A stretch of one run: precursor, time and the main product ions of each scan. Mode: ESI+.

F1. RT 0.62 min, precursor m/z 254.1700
{"ms2": [[82.045, 1], [94.066, 1], [98.062, 7], [99.067, 1], [108.071, 2], [110.078, 1], [120.083, 3], [122.097, 4], [125.077, 5], [137.072, 1], [140.103, 2], [147.045, 2], [150.092, 2], [151.123, 3], [154.075, 5], [165.048, 2], [166.048, 2], [166.147, 2], [167.120, 29], [168.126, 5], [169.134, 1], [185.112, 1], [194.131, 3], [195.115, 100], [196.118, 15], [199.148, 2], [252.158, 2], [254.167, 9]]}

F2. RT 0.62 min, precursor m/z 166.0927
{"ms2": [[77.042, 7], [79.059, 5], [91.057, 16], [92.055, 3], [93.068, 5], [95.047, 13], [102.048, 3], [103.055, 100], [104.061, 12], [105.047, 12], [119.079, 3], [119.959, 2], [120.027, 2], [120.083, 71], [121.087, 6], [129.044, 3]]}

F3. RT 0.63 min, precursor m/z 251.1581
{"ms2": [[83.061, 15], [86.095, 7], [93.055, 5], [98.064, 4], [110.074, 22], [111.080, 6], [120.083, 8], [122.098, 13], [125.076, 15], [138.066, 13], [150.091, 7], [154.076, 5], [166.065, 23], [166.131, 9], [167.122, 36], [178.138, 23], [185.112, 8], [194.130, 18], [195.116, 100], [223.158, 18], [245.102, 5]]}

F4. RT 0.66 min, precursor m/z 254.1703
{"ms2": [[70.067, 4], [84.032, 1], [97.069, 1], [97.959, 1], [98.063, 13], [122.099, 4], [123.098, 1], [125.075, 14], [126.075, 2], [138.092, 2], [151.100, 1], [154.073, 3], [162.065, 1], [164.120, 1], [165.065, 2], [166.134, 3], [167.120, 20], [168.124, 2], [171.080, 1], [175.131, 1], [178.087, 1], [193.097, 3], [194.131, 4], [195.116, 100], [196.118, 15], [197.125, 3], [205.111, 2], [237.138, 2]]}

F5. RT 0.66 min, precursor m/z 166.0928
{"ms2": [[77.040, 14], [79.043, 4], [91.056, 14], [93.070, 4], [94.072, 5], [95.052, 3], [102.045, 4], [103.055, 100], [104.063, 10], [105.048, 19], [118.066, 5], [119.076, 12], [120.085, 67], [121.092, 6], [131.051, 4], [150.075, 5]]}

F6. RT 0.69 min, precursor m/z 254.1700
{"ms2": [[70.065, 1], [80.049, 1], [97.076, 2], [98.061, 9], [99.067, 1], [122.089, 1], [125.073, 24], [126.074, 1], [143.863, 2], [150.099, 2], [153.073, 3], [154.079, 4], [166.136, 3], [167.122, 25], [168.120, 5], [170.131, 2], [185.104, 1], [194.132, 6], [195.117, 100], [196.118, 14], [212.136, 2], [220.119, 3], [235.128, 1], [237.129, 2], [254.168, 9]]}

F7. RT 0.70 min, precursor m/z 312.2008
{"ms2": [[128.987, 7], [130.071, 9], [156.080, 5], [157.097, 6], [162.114, 6], [169.135, 15], [174.061, 6], [182.081, 7], [195.086, 7], [197.068, 6], [213.125, 100], [214.127, 6], [215.136, 8], [220.043, 12], [232.108, 9], [245.103, 6], [260.064, 6], [289.066, 6]]}

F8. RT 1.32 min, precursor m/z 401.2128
{"ms2": [[70.066, 13], [116.073, 7], [127.104, 6], [148.060, 5], [155.082, 23], [157.105, 6], [158.089, 7], [169.140, 5], [190.088, 5], [192.062, 7], [197.121, 10], [205.084, 9], [225.159, 6], [242.207, 7], [284.118, 9], [302.137, 100], [303.144, 5], [304.136, 7], [312.169, 6]]}

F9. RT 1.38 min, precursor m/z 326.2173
{"ms2": [[70.065, 15], [86.095, 10], [110.075, 6], [116.073, 11], [144.069, 8], [174.044, 8], [183.175, 9], [195.121, 8], [209.092, 6], [213.128, 100], [214.127, 21], [215.107, 9], [229.155, 7], [263.114, 5]]}

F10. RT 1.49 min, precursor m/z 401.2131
{"ms2": [[70.066, 18], [84.078, 7], [88.046, 5], [102.055, 8], [115.045, 5], [127.090, 6], [155.083, 11], [155.177, 5], [159.084, 7], [165.852, 8], [167.044, 8], [169.131, 10], [170.045, 9], [197.139, 5], [201.006, 5], [203.108, 6], [204.090, 6], [205.083, 11], [206.098, 5], [228.124, 7], [233.089, 5], [271.944, 5], [272.028, 7], [284.125, 6], [302.137, 100], [303.154, 5], [336.138, 5], [385.245, 8]]}

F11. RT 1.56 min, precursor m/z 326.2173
{"ms2": [[70.067, 10], [86.095, 8], [98.058, 8], [116.073, 38], [150.138, 5], [152.002, 8], [155.090, 8], [171.047, 5], [172.040, 9], [178.146, 11], [184.064, 8], [190.044, 5], [211.148, 8], [213.055, 6], [213.127, 100], [214.128, 29], [229.030, 10], [258.042, 6], [268.999, 6], [275.064, 9], [277.055, 6], [292.129, 6]]}

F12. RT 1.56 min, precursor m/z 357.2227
{"ms2": [[70.065, 7], [84.043, 9], [109.061, 5], [130.055, 15], [147.079, 32], [152.065, 7], [166.123, 8], [167.093, 10], [179.074, 8], [183.121, 8], [185.160, 8], [213.074, 5], [224.118, 7], [227.107, 21], [244.128, 100], [245.129, 5], [265.051, 6], [334.084, 7], [336.687, 8], [337.062, 6], [351.203, 10]]}

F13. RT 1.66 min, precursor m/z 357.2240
{"ms2": [[70.063, 9], [72.091, 5], [73.085, 4], [84.044, 14], [86.101, 4], [92.055, 4], [98.061, 4], [103.055, 4], [115.086, 6], [118.988, 4], [129.102, 12], [130.051, 9], [147.079, 35], [148.084, 3], [173.078, 3], [180.125, 7], [183.148, 11], [184.064, 4], [185.060, 5], [189.082, 5], [194.107, 4], [194.988, 4], [211.161, 3], [227.102, 24], [227.835, 4], [244.132, 100], [245.135, 22], [263.135, 5]]}

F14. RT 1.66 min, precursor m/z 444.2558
{"ms2": [[86.095, 7], [112.117, 10], [140.073, 27], [147.080, 18], [157.095, 9], [168.075, 11], [169.134, 8], [184.113, 26], [185.097, 35], [185.168, 19], [186.096, 9], [199.115, 17], [202.119, 17], [212.104, 9], [213.088, 15], [214.058, 9], [215.141, 100], [216.144, 10], [220.109, 7], [230.115, 59], [231.117, 8], [244.136, 31], [292.134, 10], [307.099, 7], [316.191, 10], [331.160, 8], [338.221, 10], [351.023, 9]]}

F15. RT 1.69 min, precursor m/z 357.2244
{"ms2": [[70.070, 4], [71.072, 2], [84.048, 3], [86.101, 15], [98.064, 2], [101.072, 2], [110.075, 2], [130.052, 10], [131.054, 3], [147.078, 61], [148.084, 4], [151.131, 2], [183.151, 10], [185.086, 2], [185.164, 2], [187.112, 2], [189.087, 2], [198.129, 2], [204.062, 3], [211.145, 3], [227.108, 16], [228.119, 4], [241.127, 2], [244.131, 100], [245.131, 21], [247.122, 2], [288.123, 2], [311.055, 2]]}

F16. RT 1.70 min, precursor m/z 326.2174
{"ms2": [[70.067, 7], [86.098, 13], [98.058, 4], [106.047, 3], [109.968, 4], [116.073, 12], [117.077, 5], [128.061, 4], [134.111, 6], [144.046, 3], [167.060, 3], [172.048, 4], [182.038, 3], [183.149, 11], [185.129, 3], [193.034, 4], [195.121, 3], [197.129, 3], [211.147, 5], [213.125, 100], [214.131, 12], [215.125, 3], [226.106, 6], [230.092, 3], [267.068, 3], [303.757, 4]]}

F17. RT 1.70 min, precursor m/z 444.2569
{"ms2": [[70.067, 5], [86.101, 4], [113.044, 4], [129.071, 12], [133.065, 6], [140.073, 36], [152.159, 5], [157.105, 12], [169.146, 5], [171.113, 7], [184.108, 32], [185.097, 11], [197.135, 6], [202.118, 16], [203.126, 5], [212.106, 24], [213.092, 20], [215.142, 100], [216.136, 5], [226.135, 9], [230.118, 54], [244.135, 11], [264.138, 6], [316.191, 4], [328.099, 5], [335.063, 5], [382.210, 5], [408.040, 5]]}

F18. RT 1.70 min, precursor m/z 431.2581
{"ms2": [[70.065, 18], [86.077, 7], [102.055, 5], [116.086, 7], [118.089, 7], [122.102, 7], [127.104, 7], [130.049, 8], [132.081, 5], [142.125, 5], [145.050, 6], [146.057, 5], [147.065, 5], [169.134, 5], [171.109, 6], [183.135, 5], [185.095, 5], [187.146, 25], [188.072, 36], [215.144, 5], [217.119, 100], [218.126, 9], [223.103, 5], [227.104, 6], [244.134, 10], [259.082, 5], [318.170, 8], [333.152, 5]]}

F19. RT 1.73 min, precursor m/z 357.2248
{"ms2": [[70.068, 6], [71.070, 1], [84.051, 2], [86.096, 4], [98.058, 1], [101.072, 2], [115.086, 1], [126.057, 1], [130.053, 15], [136.052, 2], [147.079, 36], [148.068, 2], [149.083, 2], [155.861, 1], [165.138, 1], [183.146, 6], [188.078, 2], [198.128, 1], [199.107, 3], [211.113, 1], [223.106, 1], [227.105, 12], [228.103, 4], [234.083, 1], [244.132, 100], [245.134, 15], [246.141, 2], [289.260, 2]]}

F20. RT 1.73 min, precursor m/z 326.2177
{"ms2": [[70.068, 9], [71.066, 4], [84.049, 3], [86.097, 8], [98.058, 4], [116.073, 22], [134.074, 2], [135.094, 3], [146.027, 5], [147.076, 3], [154.147, 2], [156.076, 3], [167.151, 2], [172.047, 5], [180.082, 4], [183.152, 6], [192.053, 3], [206.135, 2], [211.139, 2], [213.126, 100], [214.127, 19], [225.101, 2], [229.155, 3], [257.080, 4], [264.118, 2], [275.096, 2], [284.145, 2], [290.009, 3]]}

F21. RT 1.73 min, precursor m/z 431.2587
{"ms2": [[70.068, 8], [72.080, 9], [81.073, 12], [84.049, 10], [88.046, 13], [130.096, 8], [136.059, 9], [144.077, 10], [147.079, 17], [152.104, 14], [157.102, 10], [160.091, 8], [169.106, 10], [171.117, 9], [184.159, 8], [187.148, 31], [188.074, 68], [199.112, 8], [215.141, 19], [217.121, 100], [221.093, 9], [229.116, 11], [238.157, 10], [244.137, 28], [251.146, 8], [257.121, 14], [333.141, 10], [375.869, 13]]}

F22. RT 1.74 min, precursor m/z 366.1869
{"ms2": [[70.064, 32], [81.050, 9], [86.095, 9], [91.049, 8], [109.074, 9], [110.075, 34], [119.055, 9], [130.067, 12], [134.070, 9], [136.079, 39], [137.079, 16], [146.065, 8], [168.075, 9], [179.143, 9], [182.132, 8], [186.093, 10], [190.053, 9], [191.047, 11], [203.105, 100], [204.109, 13], [205.109, 9], [212.107, 9], [221.103, 10], [234.119, 21], [240.030, 9], [251.146, 14], [253.130, 13], [279.138, 10]]}

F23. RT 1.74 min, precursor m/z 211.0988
{"ms2": [[70.067, 4], [87.050, 4], [98.064, 6], [102.055, 3], [110.075, 4], [117.057, 4], [136.052, 4], [141.056, 3], [150.059, 3], [154.068, 5], [155.154, 3], [168.069, 100], [169.074, 11], [177.059, 4], [181.080, 4], [182.081, 4], [183.091, 34], [184.094, 9], [196.066, 29], [197.074, 4], [200.058, 3]]}

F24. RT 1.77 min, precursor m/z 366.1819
{"ms2": [[70.065, 7], [91.053, 7], [95.058, 6], [110.074, 18], [116.073, 6], [136.078, 32], [138.089, 6], [146.065, 7], [147.049, 4], [150.098, 6], [153.049, 5], [156.079, 9], [166.059, 9], [167.064, 10], [177.118, 5], [178.138, 6], [182.089, 8], [190.136, 6], [203.105, 100], [204.026, 5], [204.104, 6], [224.165, 5], [233.130, 10], [234.118, 10], [235.120, 11], [251.157, 11], [254.125, 7], [279.139, 13]]}

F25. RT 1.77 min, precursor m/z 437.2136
{"ms2": [[70.070, 13], [93.073, 5], [136.079, 65], [137.085, 17], [146.058, 7], [147.068, 7], [149.069, 6], [166.057, 5], [171.113, 7], [181.102, 11], [183.157, 5], [188.067, 7], [192.062, 5], [196.102, 5], [203.107, 100], [204.103, 19], [207.114, 20], [208.121, 6], [212.154, 6], [218.109, 14], [221.141, 6], [229.155, 11], [244.120, 5], [255.142, 8], [303.292, 9], [304.069, 6], [366.183, 7], [427.807, 6]]}

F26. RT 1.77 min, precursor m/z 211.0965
{"ms2": [[109.061, 4], [110.075, 5], [117.050, 4], [129.052, 3], [131.065, 3], [142.087, 4], [154.068, 4], [156.084, 4], [157.089, 3], [168.069, 100], [169.074, 13], [181.074, 5], [183.095, 24], [184.094, 5], [192.124, 5], [193.084, 7], [196.066, 54], [197.071, 6]]}

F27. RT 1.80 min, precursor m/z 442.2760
{"ms2": [[70.067, 15], [86.099, 12], [99.064, 4], [115.093, 3], [116.073, 5], [133.063, 7], [145.081, 3], [147.077, 10], [157.097, 3], [173.128, 3], [174.128, 3], [184.109, 7], [185.165, 29], [188.072, 6], [197.132, 3], [201.141, 4], [203.085, 3], [205.068, 3], [211.106, 3], [212.109, 3], [213.093, 19], [217.124, 4], [230.116, 100], [231.114, 21], [233.128, 3], [244.131, 24], [245.125, 4], [311.128, 3]]}

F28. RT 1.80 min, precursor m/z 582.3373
{"ms2": [[84.049, 11], [110.075, 18], [116.071, 10], [126.064, 9], [129.105, 85], [130.104, 15], [163.089, 10], [179.091, 9], [195.081, 18], [199.073, 17], [215.143, 100], [216.147, 25], [217.112, 9], [226.164, 12], [227.104, 16], [229.158, 15], [240.131, 50], [241.102, 11], [285.145, 12], [332.135, 11], [343.238, 27], [344.233, 12], [351.166, 26], [368.203, 16], [453.262, 10], [478.408, 12], [564.333, 12], [565.340, 12]]}

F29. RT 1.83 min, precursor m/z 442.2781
{"ms2": [[70.066, 9], [86.099, 9], [130.049, 2], [133.064, 4], [147.079, 4], [169.138, 2], [173.130, 2], [185.165, 15], [212.106, 2], [213.092, 22], [214.096, 3], [227.101, 1], [229.166, 2], [230.116, 100], [231.121, 8], [244.135, 12], [329.187, 1], [420.861, 1]]}

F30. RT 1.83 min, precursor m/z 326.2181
{"ms2": [[70.068, 14], [84.084, 3], [98.059, 3], [109.928, 2], [116.075, 16], [118.093, 2], [132.074, 2], [136.037, 3], [137.072, 3], [141.103, 4], [146.027, 2], [153.144, 2], [165.097, 2], [167.159, 2], [172.040, 2], [183.155, 3], [190.035, 3], [194.054, 2], [195.095, 2], [199.076, 4], [208.098, 2], [209.110, 2], [213.127, 100], [214.128, 14], [214.234, 2], [244.149, 2], [252.077, 2], [280.077, 2]]}

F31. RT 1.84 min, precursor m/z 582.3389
{"ms2": [[84.043, 6], [84.082, 13], [129.104, 88], [139.081, 5], [167.090, 5], [180.081, 5], [195.092, 6], [207.111, 5], [212.106, 12], [215.142, 100], [216.146, 14], [222.131, 5], [223.079, 4], [240.133, 41], [241.142, 8], [245.117, 4], [325.224, 9], [343.238, 25], [344.235, 7], [350.184, 4], [351.165, 24], [352.178, 6], [368.198, 15], [369.185, 5], [437.258, 5], [465.249, 12], [483.252, 11], [536.321, 9]]}

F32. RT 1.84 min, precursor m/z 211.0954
{"ms2": [[91.049, 2], [95.052, 1], [98.064, 1], [112.915, 1], [114.049, 1], [117.064, 2], [118.059, 1], [129.066, 2], [140.051, 5], [141.109, 1], [142.081, 2], [155.071, 2], [160.067, 1], [165.122, 2], [166.070, 3], [167.073, 4], [168.071, 100], [169.073, 20], [179.063, 2], [181.081, 6], [182.085, 6], [183.093, 43], [184.098, 16], [192.075, 1], [193.079, 2], [193.141, 2], [196.065, 60], [197.068, 13]]}

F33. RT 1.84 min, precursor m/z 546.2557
{"ms2": [[70.065, 13], [147.076, 11], [148.057, 16], [157.100, 20], [169.135, 11], [178.052, 14], [183.118, 13], [185.092, 22], [187.108, 35], [196.079, 12], [203.102, 19], [209.064, 11], [212.105, 12], [215.139, 72], [217.084, 14], [226.124, 16], [229.120, 28], [230.116, 61], [235.093, 38], [251.096, 13], [284.131, 15], [314.134, 27], [316.190, 24], [331.164, 16], [332.148, 100], [333.150, 13], [341.182, 13], [409.975, 13]]}

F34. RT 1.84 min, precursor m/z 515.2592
{"ms2": [[72.083, 7], [81.055, 6], [127.086, 15], [141.104, 8], [155.083, 39], [169.099, 19], [173.135, 10], [186.125, 25], [187.141, 8], [205.078, 7], [213.123, 8], [214.005, 6], [215.142, 8], [230.117, 10], [244.133, 8], [245.130, 16], [257.131, 7], [259.113, 8], [272.139, 7], [284.120, 10], [285.109, 6], [300.157, 7], [302.134, 100], [303.134, 17], [316.112, 7], [337.155, 6], [411.189, 8], [485.572, 6]]}

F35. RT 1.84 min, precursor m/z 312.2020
{"ms2": [[70.068, 10], [71.069, 3], [86.095, 5], [91.043, 3], [114.090, 3], [116.073, 18], [127.082, 4], [139.087, 4], [155.122, 4], [164.042, 4], [165.097, 4], [169.135, 7], [170.144, 8], [173.116, 5], [194.125, 4], [198.124, 5], [201.123, 4], [212.135, 5], [213.125, 100], [214.132, 13], [215.141, 5], [216.146, 4], [257.162, 3], [272.154, 4], [274.209, 4], [285.145, 4], [289.126, 4], [293.165, 4]]}

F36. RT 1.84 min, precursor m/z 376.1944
{"ms2": [[70.064, 8], [86.097, 12], [88.040, 8], [125.075, 16], [130.066, 8], [137.104, 7], [153.107, 17], [166.057, 17], [181.086, 25], [182.081, 9], [199.073, 8], [207.078, 9], [211.136, 10], [215.103, 7], [220.143, 10], [229.155, 76], [233.128, 11], [239.139, 46], [240.143, 26], [241.157, 10], [249.217, 8], [263.110, 19], [266.187, 10], [279.139, 11], [285.134, 8], [294.180, 29], [312.193, 100], [313.193, 19]]}

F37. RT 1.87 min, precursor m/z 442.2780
{"ms2": [[70.066, 11], [71.070, 1], [86.098, 5], [87.056, 1], [116.070, 2], [130.052, 4], [133.061, 4], [147.078, 11], [169.133, 2], [173.131, 9], [183.151, 1], [185.094, 2], [185.168, 12], [197.129, 2], [213.090, 17], [214.094, 4], [227.106, 9], [229.161, 2], [230.117, 100], [231.117, 8], [232.119, 1], [233.071, 3], [234.071, 1], [244.132, 37], [245.132, 4], [310.147, 1], [329.183, 2]]}

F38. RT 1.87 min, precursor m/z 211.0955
{"ms2": [[140.048, 1], [166.065, 2], [167.070, 2], [168.071, 100], [169.074, 12], [181.078, 4], [182.086, 5], [183.094, 36], [184.096, 7], [192.068, 2], [193.074, 3], [196.065, 49], [197.070, 8], [198.071, 2]]}

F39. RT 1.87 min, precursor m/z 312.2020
{"ms2": [[68.053, 2], [70.069, 10], [72.083, 2], [73.085, 2], [84.084, 2], [91.056, 2], [98.059, 6], [115.093, 1], [116.074, 9], [117.078, 4], [117.872, 2], [120.094, 2], [126.057, 2], [142.095, 2], [144.070, 2], [169.133, 13], [175.105, 2], [197.130, 4], [198.134, 2], [205.102, 2], [212.145, 1], [213.125, 100], [214.129, 20], [215.130, 3], [217.141, 3], [218.137, 2], [279.129, 2], [299.155, 2]]}

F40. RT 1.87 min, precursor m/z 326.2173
{"ms2": [[70.065, 3], [73.085, 4], [82.069, 3], [86.097, 8], [116.074, 16], [119.957, 3], [120.041, 3], [124.069, 3], [140.006, 3], [145.074, 3], [146.035, 7], [147.123, 3], [166.062, 4], [167.151, 2], [183.149, 6], [190.037, 6], [193.070, 4], [211.131, 3], [212.015, 4], [213.126, 100], [214.129, 13], [215.135, 8], [216.118, 3], [225.140, 3], [229.165, 3], [249.101, 3], [255.153, 3], [276.197, 3]]}

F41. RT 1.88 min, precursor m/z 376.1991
{"ms2": [[70.067, 11], [115.077, 7], [125.076, 21], [135.092, 16], [136.081, 9], [137.078, 10], [138.097, 7], [153.105, 50], [154.108, 10], [155.081, 9], [181.102, 24], [182.098, 7], [183.146, 9], [218.100, 7], [229.157, 77], [230.163, 7], [233.134, 9], [239.142, 99], [240.140, 8], [241.157, 8], [267.156, 11], [268.143, 7], [294.183, 47], [296.165, 11], [312.194, 100], [313.191, 8], [340.171, 8], [358.191, 16]]}

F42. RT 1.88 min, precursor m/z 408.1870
{"ms2": [[70.067, 6], [86.101, 6], [102.055, 5], [103.081, 4], [119.044, 6], [136.078, 33], [147.046, 9], [159.077, 6], [168.117, 4], [169.098, 5], [175.114, 5], [179.117, 6], [181.102, 18], [197.132, 6], [211.145, 7], [213.127, 11], [217.141, 6], [224.061, 9], [226.159, 6], [227.105, 5], [228.105, 4], [231.157, 6], [244.158, 5], [245.117, 100], [245.952, 5], [247.123, 12], [261.126, 11], [370.183, 5]]}

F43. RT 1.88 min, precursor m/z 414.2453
{"ms2": [[81.044, 5], [86.098, 5], [115.093, 5], [116.064, 6], [129.074, 4], [130.060, 5], [138.082, 4], [142.072, 5], [143.123, 9], [147.079, 27], [148.083, 6], [165.048, 5], [171.117, 5], [184.073, 5], [188.125, 5], [197.130, 8], [213.126, 42], [217.120, 5], [220.109, 5], [227.109, 21], [229.165, 8], [232.137, 6], [244.133, 100], [245.135, 18], [271.178, 5], [272.173, 5], [285.135, 5], [321.141, 5]]}

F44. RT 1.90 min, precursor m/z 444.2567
{"ms2": [[70.068, 6], [72.082, 3], [86.099, 6], [115.086, 2], [116.073, 6], [130.052, 11], [133.062, 6], [147.077, 38], [169.138, 12], [173.131, 17], [185.167, 10], [194.099, 3], [197.136, 4], [198.129, 4], [201.126, 3], [203.102, 3], [211.116, 3], [213.094, 15], [214.106, 5], [226.119, 5], [227.104, 18], [230.117, 51], [231.114, 9], [232.118, 3], [244.130, 100], [245.134, 16], [246.139, 7], [298.174, 3]]}

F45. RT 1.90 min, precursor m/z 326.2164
{"ms2": [[70.067, 14], [86.097, 8], [116.075, 13], [120.083, 4], [121.063, 3], [129.110, 3], [142.080, 3], [146.032, 3], [166.069, 3], [167.160, 3], [172.057, 3], [174.036, 3], [181.102, 3], [183.151, 6], [190.046, 5], [192.044, 3], [193.079, 3], [195.113, 3], [210.015, 4], [211.146, 3], [213.126, 100], [214.128, 11], [215.138, 9], [216.148, 3], [226.146, 3], [229.158, 3], [263.121, 2], [265.083, 2]]}

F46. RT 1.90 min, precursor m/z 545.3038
{"ms2": [[70.065, 6], [101.072, 5], [119.085, 29], [153.107, 6], [155.080, 4], [167.094, 3], [195.081, 15], [199.111, 13], [202.117, 9], [213.093, 13], [214.112, 3], [215.141, 100], [216.145, 15], [230.117, 68], [231.118, 9], [252.101, 5], [264.132, 3], [270.124, 3], [272.164, 6], [285.164, 5], [296.129, 3], [298.180, 9], [310.155, 4], [313.159, 7], [314.137, 8], [316.188, 29], [331.166, 26], [332.164, 5]]}

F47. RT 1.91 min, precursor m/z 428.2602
{"ms2": [[70.065, 7], [86.101, 10], [98.058, 4], [110.075, 3], [116.073, 4], [130.052, 5], [147.079, 47], [148.079, 5], [157.138, 10], [167.160, 5], [177.068, 4], [178.095, 3], [183.094, 3], [198.129, 5], [199.109, 4], [211.134, 4], [215.141, 3], [217.124, 7], [219.133, 4], [226.116, 10], [227.108, 9], [229.151, 10], [244.134, 100], [245.136, 20], [246.132, 3], [314.174, 18], [315.180, 5], [378.147, 3]]}

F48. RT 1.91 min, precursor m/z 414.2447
{"ms2": [[70.065, 7], [71.072, 5], [72.086, 5], [86.097, 8], [130.051, 12], [143.124, 5], [147.079, 36], [148.069, 8], [153.138, 3], [155.090, 2], [171.153, 5], [183.149, 3], [187.115, 3], [191.065, 3], [199.140, 3], [203.102, 3], [207.088, 3], [213.123, 26], [214.132, 4], [227.104, 31], [244.132, 100], [245.133, 13], [246.149, 3], [255.102, 3], [257.081, 2], [276.165, 3], [319.191, 3], [324.198, 3]]}

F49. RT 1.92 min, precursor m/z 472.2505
{"ms2": [[83.063, 9], [84.050, 9], [118.088, 9], [180.115, 48], [181.100, 40], [182.103, 7], [183.115, 32], [191.085, 6], [198.135, 6], [199.111, 10], [208.111, 100], [209.096, 57], [210.109, 7], [211.112, 6], [215.145, 5], [226.122, 5], [227.100, 7], [229.120, 56], [230.126, 7], [244.129, 8], [245.124, 8], [261.121, 11], [337.159, 11], [338.142, 31], [344.181, 11], [355.163, 28], [454.229, 47], [455.230, 13]]}

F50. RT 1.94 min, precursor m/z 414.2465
{"ms2": [[70.067, 10], [84.044, 1], [86.097, 6], [115.086, 1], [130.054, 11], [143.121, 13], [147.079, 38], [148.080, 2], [171.149, 1], [173.095, 1], [198.129, 1], [199.111, 2], [213.128, 10], [214.134, 1], [227.105, 17], [228.105, 3], [244.133, 100], [245.138, 11], [246.137, 3]]}

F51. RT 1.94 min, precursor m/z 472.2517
{"ms2": [[70.068, 15], [83.061, 8], [84.045, 11], [102.056, 12], [118.082, 10], [173.095, 8], [180.119, 42], [181.100, 52], [182.106, 13], [183.112, 28], [199.110, 7], [208.110, 100], [209.099, 38], [211.106, 8], [213.084, 8], [227.107, 11], [228.134, 11], [229.123, 43], [244.131, 8], [247.126, 8], [287.140, 8], [292.130, 10], [337.150, 14], [338.135, 35], [344.190, 10], [355.161, 30], [454.232, 46], [455.238, 10]]}

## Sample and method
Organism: Pseudomonas aeruginosa
MS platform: microTOF LC
Study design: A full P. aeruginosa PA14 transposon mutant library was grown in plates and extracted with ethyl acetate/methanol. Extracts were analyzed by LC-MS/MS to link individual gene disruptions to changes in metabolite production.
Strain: PA14
Genotype: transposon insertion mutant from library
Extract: ethyl acetate/methanol
Dataset: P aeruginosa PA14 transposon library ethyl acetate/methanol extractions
